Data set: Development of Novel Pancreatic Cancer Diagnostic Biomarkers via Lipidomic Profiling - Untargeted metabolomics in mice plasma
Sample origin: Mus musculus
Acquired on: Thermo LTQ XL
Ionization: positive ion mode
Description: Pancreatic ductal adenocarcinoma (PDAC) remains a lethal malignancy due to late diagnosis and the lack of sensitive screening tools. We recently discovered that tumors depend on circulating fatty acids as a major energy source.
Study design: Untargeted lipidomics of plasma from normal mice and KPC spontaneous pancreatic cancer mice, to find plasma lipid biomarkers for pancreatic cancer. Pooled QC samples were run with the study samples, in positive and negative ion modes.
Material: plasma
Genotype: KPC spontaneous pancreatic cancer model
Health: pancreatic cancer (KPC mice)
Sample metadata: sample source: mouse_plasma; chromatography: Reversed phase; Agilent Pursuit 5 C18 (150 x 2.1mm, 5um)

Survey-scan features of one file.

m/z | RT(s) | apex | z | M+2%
152.946 | 23 | 3.3e5 | - | -
152.946 | 30 | 2.6e5 | - | -
152.946 | 38 | 3.3e5 | - | -
280.161 | 54 | 3.2e5 | - | -
195.035 | 60 | 5.0e5 | - | -
199.168 | 62 | 2.5e5 | - | -
262.133 | 65 | 8.3e5 | - | -
80.947 | 65 | 6.6e5 | - | -
216.922 | 69 | 1.5e6 | - | -
83.046 | 69 | 2.5e6 | - | -
203.051 | 70 | 1.1e7 | - | -
226.950 | 70 | 3.0e6 | - | -
219.025 | 70 | 2.9e6 | - | -
281.171 | 70 | 2.1e6 | - | -
140.067 | 70 | 1.9e6 | - | -
301.140 | 72 | 4.2e6 | - | -
90.976 | 72 | 1.9e6 | - | -
118.086 | 72 | 1.4e6 | - | -
305.156 | 72 | 1.1e6 | - | -
158.963 | 73 | 3.1e6 | - | -
115.036 | 73 | 1.3e6 | - | -
261.129 | 74 | 9.3e6 | 1 | -
217.103 | 74 | 6.3e6 | - | -
277.103 | 74 | 1.7e6 | - | -
135.002 | 75 | 3.3e6 | - | -
270.976 | 75 | 1.4e6 | - | -
157.083 | 77 | 1.5e6 | - | -
132.101 | 78 | 3.6e6 | - | -
166.085 | 78 | 1.1e6 | - | -
333.187 | 79 | 1.1e6 | - | -
289.161 | 79 | 1.1e6 | - | -
245.135 | 79 | 1.0e6 | - | -
179.063 | 80 | 9.7e5 | - | -
273.066 | 80 | 1.4e6 | - | -
414.213 | 80 | 1.0e6 | - | -
347.202 | 80 | 9.4e5 | - | -
251.084 | 82 | 1.1e6 | - | -
455.299 | 85 | 1.1e6 | - | -
275.081 | 87 | 7.8e5 | - | -
229.140 | 88 | 2.1e6 | - | -
